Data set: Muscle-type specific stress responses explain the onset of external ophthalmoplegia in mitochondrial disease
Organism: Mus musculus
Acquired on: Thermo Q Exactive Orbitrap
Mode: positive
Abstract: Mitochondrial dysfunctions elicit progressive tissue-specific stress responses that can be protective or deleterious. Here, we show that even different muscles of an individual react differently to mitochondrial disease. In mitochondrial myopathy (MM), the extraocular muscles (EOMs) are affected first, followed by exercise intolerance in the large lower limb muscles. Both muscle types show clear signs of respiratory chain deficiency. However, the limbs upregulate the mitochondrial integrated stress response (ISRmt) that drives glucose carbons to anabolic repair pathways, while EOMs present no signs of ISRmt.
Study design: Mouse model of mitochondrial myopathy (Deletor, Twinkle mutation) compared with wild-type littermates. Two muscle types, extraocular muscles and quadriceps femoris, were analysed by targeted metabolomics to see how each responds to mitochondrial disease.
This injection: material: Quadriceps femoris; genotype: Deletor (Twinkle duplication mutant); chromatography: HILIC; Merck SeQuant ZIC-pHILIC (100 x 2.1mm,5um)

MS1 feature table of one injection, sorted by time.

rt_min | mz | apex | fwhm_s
3.39 | 123.093 | 5.7e5 | 13
3.39 | 183.102 | 1.7e5 | 25
3.41 | 123.090 | 3.0e5 | 11
3.41 | 172.170 | 1.2e5 | 33
3.41 | 123.164 | 1.2e5 | 29
3.43 | 79.042 | 3.8e5 | 36
3.43 | 123.064 | 3.3e5 | 39
3.43 | 78.034 | 2.4e5 | 32
3.43 | 122.910 | 1.5e5 | 34
3.43 | 59.049 | 1.1e5 | 12
3.43 | 147.055 | 8.9e4 | 42
3.43 | 123.078 | 8.2e4 | 7
3.43 | 239.149 | 8.1e4 | 25
3.43 | 87.044 | 8.1e4 | 13
3.45 | 74.071 | 5.5e5 | 15
3.45 | 60.056 | 1.5e5 | 5
3.45 | 123.202 | 1.3e5 | 23
3.45 | 228.232 | 1.2e5 | 19
3.45 | 167.154 | 9.5e4 | 9
3.47 | 81.045 | 1.0e6 | 75
3.47 | 241.155 | 4.2e5 | 30
3.47 | 123.065 | 2.5e5 | 34
3.47 | 198.185 | 2.0e5 | 20
3.47 | 332.186 | 1.2e5 | 16
3.47 | 123.075 | 9.8e4 | 11
3.47 | 212.118 | 8.6e4 | 34
3.47 | 179.128 | 8.4e4 | 11
3.50 | 306.264 | 1.3e5 | 25
3.52 | 123.017 | 2.3e5 | 7
3.52 | 144.138 | 8.9e4 | 9
3.54 | 138.066 | 4.1e5 | 36
3.54 | 193.134 | 3.1e5 | 18
3.54 | 95.024 | 1.2e5 | 20
3.54 | 122.097 | 9.9e4 | 16
3.56 | 261.121 | 3.0e5 | 12
3.56 | 248.213 | 1.5e5 | 9
3.56 | 318.264 | 1.1e5 | 9
3.56 | 215.126 | 1.0e5 | 6
3.56 | 199.181 | 1.0e5 | 22
3.56 | 400.244 | 9.4e4 | 30
3.56 | 122.947 | 9.1e4 | 12
3.56 | 442.337 | 8.2e4 | 7
3.56 | 265.070 | 8.2e4 | 35
3.58 | 309.227 | 4.6e5 | 34
3.58 | 244.264 | 3.9e5 | 16
3.58 | 284.197 | 2.9e5 | 6
3.58 | 384.296 | 2.7e5 | 18
3.58 | 210.170 | 1.9e5 | 11
3.58 | 394.353 | 8.3e4 | 15
3.60 | 114.091 | 1.1e6 | 13
3.60 | 146.980 | 1.0e6 | 9
3.60 | 251.185 | 8.9e5 | 29
3.60 | 233.915 | 3.8e5 | 3
3.60 | 216.232 | 2.9e5 | 3
3.62 | 190.180 | 7.7e5 | 8
3.64 | 203.139 | 1.5e6 | 5
3.64 | 182.154 | 1.5e6 | 6
3.64 | 358.207 | 1.5e6 | 5
3.64 | 232.191 | 1.5e6 | 6
3.64 | 286.111 | 1.3e6 | 3
3.64 | 310.178 | 1.1e6 | 5
3.64 | 100.076 | 1.0e6 | 7
3.64 | 239.107 | 1.0e6 | 5
3.64 | 288.217 | 8.9e5 | 7
3.64 | 106.029 | 4.3e5 | 8
3.64 | 186.112 | 4.1e5 | 8
3.64 | 204.123 | 3.8e5 | 7
3.64 | 176.164 | 3.8e5 | 6
3.64 | 346.223 | 3.3e5 | 8
3.64 | 128.071 | 2.1e5 | 27
3.66 | 253.128 | 2.2e6 | 5
3.66 | 85.065 | 2.2e6 | 6
3.66 | 189.124 | 2.0e6 | 6
3.66 | 80.049 | 1.9e6 | 6
3.66 | 62.060 | 1.9e6 | 6
3.66 | 304.212 | 1.9e6 | 7
3.66 | 188.128 | 1.6e6 | 6
3.66 | 286.176 | 1.5e6 | 6
3.66 | 332.243 | 1.4e6 | 5
3.66 | 170.118 | 1.4e6 | 7
3.66 | 57.070 | 1.3e6 | 5
3.66 | 223.108 | 1.1e6 | 5
3.66 | 316.187 | 1.1e6 | 5
3.66 | 233.150 | 1.0e6 | 5
3.66 | 176.038 | 1.0e6 | 5
3.66 | 119.061 | 1.0e6 | 5
3.66 | 263.139 | 9.2e5 | 6
3.66 | 136.039 | 9.0e5 | 7
3.66 | 146.081 | 8.9e5 | 17
3.66 | 164.082 | 8.7e5 | 5
3.66 | 184.170 | 8.2e5 | 6
3.66 | 79.042 | 7.6e5 | 6
3.66 | 157.097 | 7.4e5 | 5
3.66 | 161.092 | 7.3e5 | 5
3.66 | 297.155 | 7.3e5 | 5
3.66 | 58.065 | 6.6e5 | 6
3.66 | 402.212 | 6.6e5 | 5
3.66 | 316.212 | 6.3e5 | 8
3.66 | 202.409 | 5.9e5 | 5
3.66 | 128.107 | 5.8e5 | 8
3.66 | 154.050 | 5.7e5 | 6
3.66 | 381.384 | 5.3e5 | 6
3.66 | 201.950 | 4.8e5 | 6
3.66 | 125.071 | 4.7e5 | 22
3.66 | 147.077 | 4.6e5 | 6
3.66 | 62.059 | 4.6e5 | 8
3.66 | 58.065 | 4.4e5 | 7
3.66 | 302.171 | 4.1e5 | 6
3.66 | 140.071 | 3.8e5 | 8
3.66 | 156.139 | 3.4e5 | 7
3.66 | 138.091 | 2.9e5 | 5
3.66 | 55.054 | 2.3e5 | 7
3.66 | 56.013 | 2.3e5 | 15
3.68 | 219.134 | 1.0e6 | 10
3.68 | 116.107 | 7.4e5 | 13
3.68 | 97.040 | 7.3e5 | 13
3.68 | 178.159 | 6.8e5 | 6
3.68 | 198.113 | 5.2e5 | 8
3.68 | 253.118 | 4.6e5 | 6
3.68 | 152.071 | 4.0e5 | 8
3.68 | 57.069 | 3.9e5 | 7
3.68 | 201.873 | 3.7e5 | 6
3.68 | 91.687 | 3.0e5 | 10
3.68 | 59.049 | 3.0e5 | 8
3.68 | 81.070 | 2.5e5 | 8
3.68 | 182.118 | 2.4e5 | 12
3.68 | 70.065 | 2.4e5 | 10
3.70 | 127.087 | 1.3e6 | 5
3.70 | 199.004 | 6.3e5 | 5
3.72 | 70.042 | 2.2e6 | 6
3.72 | 104.071 | 1.9e6 | 6
3.72 | 60.045 | 1.2e6 | 7
3.72 | 171.993 | 1.1e6 | 5
3.72 | 173.991 | 4.8e5 | 5
3.72 | 297.144 | 3.1e5 | 5
3.74 | 166.086 | 1.6e6 | 9
3.74 | 207.134 | 1.5e6 | 7
3.74 | 226.129 | 1.2e6 | 7
3.74 | 174.149 | 5.3e5 | 13
3.74 | 170.093 | 2.0e5 | 13
3.74 | 187.097 | 2.0e5 | 8
3.76 | 139.050 | 1.5e6 | 7
3.76 | 121.040 | 6.6e5 | 6
3.76 | 183.042 | 6.4e5 | 6
3.76 | 136.062 | 6.1e5 | 12
3.76 | 86.060 | 4.9e5 | 21
3.76 | 138.066 | 4.6e5 | 12
3.76 | 271.075 | 3.3e5 | 7
3.76 | 146.027 | 2.9e5 | 6
3.76 | 186.222 | 1.5e5 | 15
3.76 | 366.167 | 1.1e5 | 5
3.76 | 82.065 | 1.1e5 | 20
3.76 | 225.091 | 1.0e5 | 9
3.78 | 269.161 | 1.4e6 | 14
3.78 | 126.055 | 8.8e5 | 7
3.78 | 167.074 | 5.3e5 | 6
3.78 | 149.071 | 5.3e5 | 7
3.78 | 142.073 | 5.2e5 | 7
3.78 | 247.111 | 3.3e5 | 8
3.78 | 243.134 | 2.8e5 | 8
3.78 | 216.143 | 2.0e5 | 11
3.78 | 90.091 | 1.7e5 | 19
3.78 | 155.082 | 1.1e5 | 6
3.78 | 248.113 | 1.1e5 | 6
3.78 | 455.228 | 1.1e5 | 11
3.78 | 228.196 | 1.1e5 | 43
3.78 | 206.103 | 9.6e4 | 5
3.78 | 228.123 | 9.0e4 | 12
3.78 | 277.103 | 7.9e4 | 5
3.80 | 140.082 | 5.1e5 | 8
3.80 | 159.065 | 3.0e5 | 8
3.80 | 163.112 | 2.8e5 | 27
3.80 | 176.092 | 2.6e5 | 8
3.80 | 372.187 | 2.2e5 | 8
3.80 | 208.133 | 1.8e5 | 11
3.80 | 290.196 | 1.7e5 | 14
3.80 | 279.134 | 1.1e5 | 12
3.80 | 108.045 | 1.0e5 | 7
3.80 | 138.092 | 1.0e5 | 16
3.80 | 115.050 | 9.5e4 | 9
3.80 | 219.087 | 9.4e4 | 9
3.80 | 275.185 | 8.7e4 | 6
3.80 | 200.128 | 8.6e4 | 41
3.82 | 377.142 | 8.3e5 | 11
3.82 | 168.066 | 5.4e5 | 9
3.82 | 337.150 | 3.5e5 | 8
3.82 | 280.129 | 1.5e5 | 18
3.82 | 284.331 | 1.2e5 | 26
3.82 | 134.075 | 1.2e5 | 4
3.84 | 231.080 | 5.8e5 | 13
3.84 | 355.160 | 4.3e5 | 11
3.84 | 124.040 | 3.1e5 | 9
3.84 | 196.097 | 2.0e5 | 13
3.84 | 150.055 | 1.9e5 | 11
3.85 | 156.063 | 1.0e6 | 8
3.85 | 402.358 | 1.4e5 | 20
3.85 | 338.342 | 1.3e5 | 38
3.85 | 128.954 | 1.3e5 | 26
3.85 | 135.079 | 1.0e5 | 11
3.87 | 247.129 | 3.8e5 | 12
